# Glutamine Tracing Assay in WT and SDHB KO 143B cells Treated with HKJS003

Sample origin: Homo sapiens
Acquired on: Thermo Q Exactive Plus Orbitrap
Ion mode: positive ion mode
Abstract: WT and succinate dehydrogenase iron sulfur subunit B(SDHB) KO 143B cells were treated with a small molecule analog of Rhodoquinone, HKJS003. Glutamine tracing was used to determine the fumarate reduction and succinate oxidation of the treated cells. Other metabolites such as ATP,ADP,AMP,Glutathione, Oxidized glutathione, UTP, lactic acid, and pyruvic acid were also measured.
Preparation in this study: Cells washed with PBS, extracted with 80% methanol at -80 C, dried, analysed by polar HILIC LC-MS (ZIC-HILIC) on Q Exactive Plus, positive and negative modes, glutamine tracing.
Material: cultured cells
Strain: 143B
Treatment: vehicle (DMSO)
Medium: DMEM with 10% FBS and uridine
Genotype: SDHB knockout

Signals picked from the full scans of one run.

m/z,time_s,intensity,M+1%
280.092,477,3.9e7,9
132.066,477,4.8e6,7
146.165,477,1.5e6,-
221.019,477,9.2e5,-
296.066,478,4.8e6,9
86.097,478,1.0e6,-
269.095,478,8.1e5,38
86.061,478,6.2e5,-
90.055,479,5.8e6,-
132.066,481,5.4e6,-
397.646,481,1.2e6,43
537.195,482,1.5e7,19
133.080,482,8.5e6,11
526.198,482,6.3e6,53
794.298,482,3.0e6,28
336.087,482,1.8e6,10
553.169,482,1.3e6,24
258.110,484,6.3e8,9
132.077,484,1.9e8,0
133.080,484,7.9e6,2
284.106,484,3.5e6,-
362.084,484,3.1e6,9
262.103,484,2.6e6,17
654.749,484,2.4e6,70
389.179,484,2.2e6,12
125.000,484,1.2e6,-
665.746,484,9.6e5,65
361.087,484,7.7e5,-
261.604,484,7.6e5,-
515.213,485,3.5e7,18
90.055,485,8.9e6,-
89.055,485,3.8e6,-
133.074,485,2.8e6,-
184.073,485,2.4e6,8
259.108,485,2.3e6,-
446.159,485,1.4e6,-
114.067,485,1.3e6,-
136.077,485,1.3e6,-
86.097,485,1.0e6,-
772.316,485,8.7e5,-
230.186,485,7.4e5,-
104.107,487,1.1e7,8
91.052,487,2.2e6,-
258.128,487,1.7e6,-
132.073,487,8.2e5,-
258.099,488,3.4e6,-
129.066,488,2.8e6,-
126.022,488,2.6e6,-
258.088,488,1.1e6,-
258.137,488,1.0e6,-
283.110,488,9.7e5,-
114.092,488,6.8e5,-
136.076,489,1.6e6,-
405.209,489,7.7e5,-
89.055,491,5.9e7,-
104.107,491,8.5e6,-
316.140,491,1.6e6,-
135.067,491,1.5e6,-
348.070,491,6.1e5,-
74.097,492,1.8e7,5
138.068,492,2.9e6,-
156.091,492,2.6e6,-
136.058,494,3.9e6,-
136.077,494,1.8e6,-
89.052,494,1.1e6,-
136.079,494,7.6e5,-
154.113,494,6.9e5,-
114.092,494,6.5e5,-
154.066,494,6.3e5,-
154.093,495,3.4e6,-
136.068,495,2.7e6,-
154.079,495,1.7e6,-
88.058,495,9.3e5,-
154.098,495,9.2e5,-
136.072,495,8.4e5,-
136.046,495,6.9e5,-
229.118,495,6.8e5,-
130.050,496,2.2e7,7
170.058,496,5.1e6,-
132.102,496,1.3e6,-
155.094,496,8.5e5,-
82.052,496,6.8e5,-
152.093,496,6.2e5,-
128.018,496,5.8e5,-
154.087,498,7.6e8,0
136.064,498,6.2e8,0
89.055,498,1.5e8,-
177.090,498,3.8e7,2
153.084,498,3.1e7,-
135.061,498,2.6e7,-
147.076,498,2.3e7,6
153.090,498,1.1e7,-
126.022,498,1.0e7,-
88.052,498,5.1e6,-
135.067,498,4.1e6,-
152.081,498,2.4e6,-
134.057,498,2.2e6,-
83.060,498,1.5e6,-
176.087,498,1.4e6,-
171.076,498,1.3e6,-
118.053,498,6.1e5,-
107.079,499,1.4e7,-
664.116,499,7.8e6,30
84.045,499,4.5e6,6
107.066,499,2.7e6,-
110.027,499,1.6e6,-
137.068,499,7.4e5,-
89.055,501,1.4e8,-
146.092,501,2.7e6,-
123.056,501,2.6e6,9
154.107,501,9.4e5,-
136.081,501,8.8e5,-
180.103,501,7.1e5,-
307.167,501,6.8e5,-
136.051,502,9.1e5,-
113.108,504,2.2e6,-
154.100,504,1.1e6,-
74.097,505,2.1e7,-
176.069,505,5.4e6,-
138.068,505,2.3e6,-
111.092,505,1.1e6,-
100.113,505,7.8e5,-
158.059,506,7.1e5,-
244.166,506,5.8e5,-
196.085,508,7.7e5,-
113.108,509,2.4e6,-
195.088,509,1.2e6,-
190.071,509,8.0e5,-
88.076,511,3.9e6,-
139.123,511,1.7e6,-
90.055,512,5.3e6,-
110.072,513,4.9e6,-
111.092,513,1.1e6,-
106.051,513,6.6e5,-
89.055,515,1.2e7,-
104.071,515,2.0e6,6
361.183,515,1.7e6,11
153.071,515,6.1e5,-
151.064,515,5.8e5,-
335.090,516,2.7e6,-
133.060,516,1.9e6,-
336.087,516,1.9e6,-
227.114,516,1.4e6,9
86.052,516,1.1e6,-
331.069,516,6.4e5,-
144.982,516,5.9e5,-
308.091,518,4.4e7,8
313.108,518,3.0e7,-
156.077,518,2.4e7,6
314.105,518,2.0e7,-
309.088,518,7.0e6,-
110.072,518,5.9e6,5
311.101,518,4.7e6,21
315.102,518,1.6e6,-
146.165,518,1.2e6,11
316.101,518,8.6e5,-
86.061,518,7.1e5,-
87.045,518,6.5e5,-
330.073,519,4.2e6,-
312.098,519,3.0e6,-
106.050,519,2.0e6,6
179.049,519,1.9e6,6
83.061,519,8.7e5,-
90.092,519,7.0e5,-
351.064,519,6.2e5,-
346.047,521,8.0e5,-
76.040,521,7.1e5,-
133.060,522,7.3e6,-
159.076,522,5.7e6,12
102.055,522,1.9e6,-
87.055,522,8.9e5,-
136.051,522,6.8e5,-
153.077,523,1.1e8,1
154.074,523,8.4e7,-
135.067,523,3.6e7,-
148.061,523,3.3e7,17
88.058,523,2.5e7,-
149.058,523,2.4e7,15
89.055,523,2.2e7,-
151.071,523,2.1e7,-
152.068,523,1.6e7,-
130.050,523,1.2e7,15
399.145,523,1.0e7,12
131.047,523,8.0e6,17
106.069,523,7.2e6,-
84.045,523,6.3e6,-
152.074,523,5.3e6,-
107.066,523,5.3e6,-
216.063,523,4.1e6,6
87.049,523,3.5e6,-
176.093,523,2.6e6,-
134.063,523,1.9e6,-
402.135,523,1.7e6,-
104.062,523,1.5e6,-
103.052,523,1.5e6,-
105.059,523,1.1e6,-
86.045,523,1.0e6,-
171.077,523,8.8e5,19
403.132,523,7.6e5,-
250.093,523,6.8e5,-
174.087,523,6.1e5,-
159.077,525,1.1e7,6
134.057,525,5.3e6,-
86.052,525,5.0e6,-
85.042,525,4.9e6,-
86.097,525,2.0e6,-
85.048,525,1.5e6,-
246.156,525,7.6e5,-
103.059,525,6.3e5,-
513.140,525,6.1e5,-
176.103,526,1.2e7,6
153.084,526,1.1e6,-
113.071,526,1.1e6,-
98.985,526,8.9e5,-
222.029,526,6.5e5,-
206.055,528,3.7e6,-
184.055,528,1.2e6,-
184.153,530,6.1e5,-
184.094,530,5.9e5,-
98.985,532,1.3e6,-
184.073,533,7.9e8,5
367.139,533,1.5e8,11
125.000,533,3.6e6,-
86.097,533,3.0e6,6
104.107,533,2.6e6,7
389.121,533,1.8e6,-
162.076,533,8.7e5,-
572.187,533,8.3e5,-
166.026,533,6.6e5,-
550.206,535,8.6e6,17
185.071,535,2.6e6,-
733.271,535,7.1e5,-
427.106,536,2.8e6,16
74.097,538,1.9e7,-
114.092,538,6.6e5,-
111.092,542,1.1e6,-
395.161,542,9.3e5,-
89.055,543,1.3e6,-
428.037,543,6.1e5,-
262.051,545,6.3e6,-
395.109,545,7.2e5,-
88.076,546,4.0e6,-
139.123,546,1.3e6,-
791.155,546,6.8e5,48
74.097,548,1.9e7,5
212.043,548,1.1e7,4
111.092,548,1.1e6,-
96.045,548,9.7e5,-
139.052,548,6.5e5,-
132.077,548,6.5e5,-
113.108,549,2.3e6,-
114.067,549,1.3e6,6
625.116,549,1.1e6,26
204.087,550,1.7e7,8
608.089,550,1.4e7,25
186.076,550,9.4e6,8
138.055,550,9.3e6,7
405.010,550,2.2e6,10
168.066,550,1.5e6,10
205.084,550,1.4e6,7
422.036,550,1.3e6,11
407.166,550,1.1e6,-
126.055,550,9.4e5,6
139.052,550,7.4e5,-
144.066,552,3.0e6,6
630.072,552,6.5e5,22
187.073,552,6.3e5,13
114.067,553,1.3e6,6
132.102,553,1.1e6,-
90.092,553,7.9e5,5
653.147,553,7.3e5,29
88.076,555,4.1e6,-
139.123,555,1.6e6,-
111.092,555,1.1e6,-
86.097,556,7.3e5,-
111.092,559,1.1e6,-
132.102,560,1.0e6,-
114.067,560,1.0e6,-
367.139,562,1.2e6,12
104.107,563,6.2e6,-
277.139,563,3.5e6,10
113.108,563,2.1e6,-
206.055,563,1.2e6,7
282.156,563,1.1e6,6
146.165,563,9.3e5,9
156.077,565,5.0e6,8
110.072,565,1.2e6,5
123.041,565,9.6e5,12
262.151,565,7.2e5,8
232.140,566,1.3e6,9
132.102,569,1.0e6,-
104.107,571,1.4e7,6
88.076,572,3.8e6,-
72.081,572,1.0e6,-
74.097,573,1.6e7,-
111.092,575,1.2e6,-
335.074,578,7.6e5,11
114.092,578,6.8e5,-
74.097,579,1.7e7,-
223.075,581,7.5e6,8
113.108,582,2.2e6,-
139.123,582,1.7e6,-
90.092,582,7.4e5,-
114.092,583,7.1e5,-
132.102,585,1.0e6,-
315.130,588,6.1e5,-
136.064,591,1.7e6,-
508.003,595,4.0e6,17
510.994,595,7.7e5,-
74.097,596,1.7e7,-
265.112,598,1.4e6,-
186.016,598,7.2e5,4
405.009,599,2.9e6,10
584.089,599,1.3e6,19
422.036,601,1.1e6,13
88.076,602,3.9e6,-
72.081,602,9.3e5,-
74.097,607,1.6e7,-
88.076,608,3.9e6,-
139.123,609,1.4e6,-
72.081,609,8.4e5,-
283.019,614,9.0e5,7
127.039,614,7.0e5,-
350.156,615,6.9e5,16
305.098,617,8.9e5,-
72.081,620,9.3e5,-
100.113,620,6.3e5,-
90.092,621,8.6e5,-
114.092,621,5.8e5,-
139.123,623,1.4e6,-
104.107,625,6.3e5,-
74.097,628,1.6e7,-
397.165,628,6.5e5,-
203.150,631,1.8e6,9
242.642,636,9.3e5,24
90.092,646,7.2e5,-
88.076,647,4.2e6,-
618.176,649,1.4e6,-
619.174,649,1.3e6,40
613.159,649,9.1e5,57
624.190,649,6.1e5,52
249.072,653,6.9e5,10
74.097,655,1.6e7,0
484.976,656,1.5e6,11
502.003,656,9.7e5,10
132.102,657,6.9e5,-
139.123,673,1.5e6,-
104.107,673,6.3e5,-
132.102,675,6.6e5,-
74.097,678,1.8e7,-
189.160,678,1.9e6,9
114.092,678,6.1e5,-
116.071,684,3.2e6,5
133.097,684,3.0e6,6
72.081,684,9.5e5,-
115.087,684,8.3e5,7
113.108,685,2.2e6,-
139.123,685,1.5e6,-
111.092,685,1.1e6,-
74.097,687,2.0e7,0
88.076,687,4.3e6,-
90.092,687,8.2e5,-
88.076,697,4.2e6,-
161.129,700,1.9e6,-
144.102,701,8.8e5,7
369.250,701,5.9e5,19
372.035,702,7.2e5,8
72.081,704,9.6e5,-
123.041,708,9.6e5,-
74.097,717,1.8e7,-
90.092,717,8.6e5,-
123.041,720,9.9e5,-
88.076,721,4.7e6,-
111.092,721,1.1e6,-
90.092,727,8.2e5,-
74.097,730,1.7e7,-
72.081,731,1.0e6,-
90.092,731,8.6e5,-
84.081,740,4.0e6,7
111.092,740,1.0e6,-
147.113,743,2.0e7,0
130.086,743,1.2e7,6
146.165,743,1.1e6,-
148.116,744,1.3e6,3
129.102,744,6.8e5,6
191.103,746,9.5e5,12
88.076,747,4.9e6,-
111.092,747,1.2e6,-
246.181,752,2.4e6,13
322.077,752,1.6e6,11
344.059,752,9.6e5,13
100.113,752,6.7e5,-
72.081,753,9.6e5,-
74.097,755,1.7e7,-
118.087,755,7.5e6,-
139.123,755,1.4e6,-
74.097,759,2.0e7,4
123.041,759,1.1e6,-
137.071,760,1.1e8,8
113.108,760,2.3e6,-
